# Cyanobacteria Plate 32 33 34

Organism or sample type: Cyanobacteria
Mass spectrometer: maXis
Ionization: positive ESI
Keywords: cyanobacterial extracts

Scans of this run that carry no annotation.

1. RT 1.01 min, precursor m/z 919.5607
mz,intensity
448.2259,8
477.2637,9
491.2437,10
503.2440,10
506.2685,9
507.2724,8
518.2314,25
519.2377,11
519.2709,7
535.2370,13
536.2419,21
537.2450,7
549.2499,8
563.2670,19
564.2705,9
565.2474,9
578.2891,13
579.2653,15
580.2649,8
604.2675,7
607.2538,10
609.2689,7
622.2766,15
623.2839,8
639.2808,10
651.2816,8
917.5789,23
919.5618,100

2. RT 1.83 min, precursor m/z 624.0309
mz,intensity
212.9167,4
229.9581,4
264.9315,5
269.9354,4
290.9306,4
311.9535,4
331.9576,11
349.9660,4
351.9558,4
352.9484,4
354.9482,5
373.9708,4
393.9687,11
395.9702,3
413.9739,6
415.9705,7
455.9882,6
475.9914,7
477.9893,8
540.0074,13
622.0309,100

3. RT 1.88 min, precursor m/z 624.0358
mz,intensity
167.9979,6
191.9628,4
206.9686,4
212.9156,6
289.9418,6
311.9501,5
331.9526,10
393.9713,13
413.9863,4
415.9721,5
455.9820,9
458.9886,5
475.9900,10
477.9904,10
478.9901,6
540.0066,14
541.0057,6
558.0209,5
622.0291,100

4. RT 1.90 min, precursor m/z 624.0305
mz,intensity
243.9522,3
248.9733,3
269.9395,3
292.9236,2
311.9493,3
351.9593,5
393.9748,5
411.9843,3
413.9720,4
455.9833,4
477.9898,9
540.0058,13
558.0179,6
622.0274,100

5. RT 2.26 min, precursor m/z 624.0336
mz,intensity
268.9263,2
268.9814,4
290.9312,4
331.9581,4
351.9542,3
393.9642,11
413.9665,5
416.9678,3
455.9874,3
475.9882,5
477.9896,13
540.0046,9
540.9983,5
558.0094,7
622.0277,100
624.0252,3

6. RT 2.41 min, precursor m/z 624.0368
mz,intensity
248.9788,5
267.9362,3
287.9444,3
291.9371,6
356.9509,5
373.9616,3
375.4045,4
393.9740,8
411.9880,3
413.9682,5
415.9742,5
455.9830,7
475.9925,8
477.9905,7
540.0053,15
541.0018,4
558.0174,7
622.0281,100

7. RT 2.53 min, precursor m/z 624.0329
mz,intensity
168.0014,4
185.9488,3
228.9648,4
267.9423,4
290.9240,3
310.9374,4
331.9526,5
332.9390,4
394.9822,4
411.9816,4
413.9734,4
415.9724,6
416.9535,4
455.9829,6
475.9911,7
477.9851,8
540.0070,12
541.0110,5
558.0169,7
622.0286,100
624.0260,7

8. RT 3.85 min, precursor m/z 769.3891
mz,intensity
337.0944,5
355.1838,19
356.1894,5
437.1932,100
438.1975,24
439.1906,6
453.1742,13

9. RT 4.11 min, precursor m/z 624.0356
mz,intensity
329.9601,6
331.9595,5
413.9770,7
415.9725,4
455.9801,9
456.9980,6
476.0032,14
477.9866,7
540.0062,16
558.0170,10
622.0286,100
622.1150,5

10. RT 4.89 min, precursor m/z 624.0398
mz,intensity
248.9806,5
289.9420,8
331.9562,10
351.9593,7
393.9680,9
413.9751,5
457.9940,7
475.9930,16
477.9868,10
540.0092,16
558.0146,9
622.0297,100
624.0315,9

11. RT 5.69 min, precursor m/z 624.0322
mz,intensity
477.9886,4
540.0089,16
540.9976,5
558.0209,4
622.0294,100
624.0283,5

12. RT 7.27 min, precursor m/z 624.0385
mz,intensity
337.1028,6
540.0012,10
622.0298,100
622.1450,5
624.0368,6

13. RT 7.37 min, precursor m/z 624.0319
mz,intensity
254.0947,8
393.9680,7
415.9995,8
477.9915,6
540.0078,15
540.9973,5
622.0298,100
624.0270,10

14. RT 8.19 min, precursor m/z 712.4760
mz,intensity
172.0959,47
173.1039,10
194.0783,5
252.1318,10
254.0998,100
255.1020,14

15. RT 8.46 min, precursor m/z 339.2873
mz,intensity
337.1060,34
339.2867,100

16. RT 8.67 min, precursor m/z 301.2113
mz,intensity
123.1176,8
140.1161,5
239.2415,7
240.2415,16
257.2467,9
258.2503,38
259.2512,19
276.2581,14
301.2107,100

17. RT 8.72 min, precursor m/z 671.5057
mz,intensity
669.4750,5
671.5056,100

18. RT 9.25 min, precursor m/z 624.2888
mz,intensity
287.9438,14
331.9541,11
393.9698,26
422.2423,18
455.9802,11
456.9966,13
459.2113,11
472.2261,10
475.9918,15
477.2532,13
486.2064,28
499.2198,16
503.2424,11
513.2231,13
535.2686,12
540.0032,16
545.2523,100
546.2585,57
547.2677,15
558.0182,16
564.2682,10
573.2462,38
574.2542,25
605.2741,35
606.2736,20
607.2684,11
622.0291,66
624.2906,44

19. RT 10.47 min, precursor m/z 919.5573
mz,intensity
460.2295,7
476.2560,9
503.2408,13
504.2532,12
505.2709,6
506.2728,6
515.2419,8
519.2287,6
520.2545,9
531.2385,27
532.2466,8
537.2450,8
559.2365,12
560.2357,20
564.2574,6
579.2578,12
581.2330,6
591.2587,89
591.3887,8
592.2608,65
593.2642,9
609.2673,6
659.2860,19
660.2896,8
677.3024,25
678.2992,19
917.5764,6
919.5586,100

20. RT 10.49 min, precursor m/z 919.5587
mz,intensity
476.2522,12
477.2618,13
503.2480,11
505.2780,5
513.2344,5
515.2385,7
519.2318,5
531.2390,21
532.2424,11
545.2485,7
559.2403,28
560.2314,6
563.2733,6
591.2606,100
591.3776,5
592.2611,36
593.2673,13
607.2477,5
609.2601,5
623.2406,5
639.2870,6
641.2602,5
659.2857,12
660.2897,7
677.2982,39
678.3032,15
679.3030,6
919.5571,85

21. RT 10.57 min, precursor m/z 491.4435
mz,intensity
242.2867,39
256.2550,26
325.8087,24
453.7746,26
489.8054,21
491.4400,100

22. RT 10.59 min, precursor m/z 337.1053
mz,intensity
128.1088,4
212.2019,6
268.1135,8
321.3146,7
335.1194,5
337.1049,100

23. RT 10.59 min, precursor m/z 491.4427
mz,intensity
184.8913,37
489.8042,32
491.4435,100

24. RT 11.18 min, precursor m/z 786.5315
mz,intensity
123.0923,14
124.0867,100
125.0869,16
440.2024,4
495.2701,6
551.3235,9
663.4482,14
664.4587,4

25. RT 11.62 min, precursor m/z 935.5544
mz,intensity
448.2257,7
465.2245,8
476.2609,11
477.2598,12
480.2535,8
490.2690,7
493.2193,9
503.2449,38
504.2522,32
506.2701,7
507.2775,9
534.2604,19
535.2626,18
551.2626,13
552.2377,15
562.2717,8
565.2462,18
566.2521,14
567.2489,8
579.2614,40
580.2638,25
599.2603,7
638.2769,11
641.2753,7
667.2736,11
735.3352,8
917.5499,7
935.5527,100

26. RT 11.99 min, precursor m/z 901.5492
mz,intensity
459.2274,7
460.2246,5
503.2448,6
519.2462,5
520.2471,18
531.2411,5
538.2631,5
548.2825,6
559.2405,5
575.2707,5
591.2522,19
592.2662,11
593.2775,6
606.2820,8
607.2729,5
608.2646,5
625.2606,9
661.3088,8
662.3076,5
825.5448,5
851.5018,6
853.5173,6
870.5272,5
883.5428,8
884.5453,6
885.5464,10
886.5353,5
901.5486,100

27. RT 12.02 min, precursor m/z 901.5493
mz,intensity
460.2326,6
503.2477,7
504.2658,6
505.2198,5
520.2514,7
521.2490,8
531.2335,4
538.2540,7
539.2509,5
547.2720,5
548.2622,5
575.2659,12
576.2697,5
591.2582,12
592.2683,5
606.2903,6
607.2571,6
609.2712,6
622.2784,9
625.2584,5
661.2968,6
823.5161,7
825.5104,4
851.5086,10
852.5136,5
883.5396,13
884.5403,9
901.5502,100

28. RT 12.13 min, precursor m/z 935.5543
mz,intensity
448.2245,6
452.2189,4
465.2289,10
466.2306,4
476.2564,7
492.2159,4
493.2223,6
493.2542,5
503.2437,23
504.2494,20
505.2551,6
506.2653,3
507.2730,5
534.2600,31
535.2631,16
536.2672,3
551.2343,6
551.2591,7
552.2361,8
565.2423,5
579.2598,43
580.2632,15
607.2512,4
625.2635,4
638.2719,10
667.2751,7
668.2817,4
935.5531,100

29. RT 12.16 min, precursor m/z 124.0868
mz,intensity
107.0584,5
124.0873,100

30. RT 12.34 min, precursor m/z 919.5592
mz,intensity
477.2642,14
478.2713,6
491.2438,11
503.2413,9
504.2498,7
506.2669,10
507.2748,8
518.2327,12
519.2728,14
520.2763,6
531.2349,7
534.2599,7
535.2332,10
535.2687,12
536.2433,7
537.2489,6
549.2449,5
562.2509,7
563.2644,21
564.2686,10
578.2881,23
579.2911,5
591.2599,9
604.2664,12
622.2823,7
623.2857,5
651.2820,6
919.5586,100

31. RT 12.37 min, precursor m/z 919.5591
mz,intensity
448.2282,5
477.2644,18
478.2690,8
491.2435,22
492.2477,5
503.2426,7
504.2463,8
505.2608,6
506.2675,16
507.2730,9
518.2313,15
519.2414,9
519.2733,11
531.2395,7
535.2618,11
536.2418,12
549.2498,7
563.2661,27
564.2691,8
578.2881,24
579.2928,15
591.2575,12
604.2692,13
609.2686,5
622.2758,12
623.2781,7
651.2817,8
919.5587,100
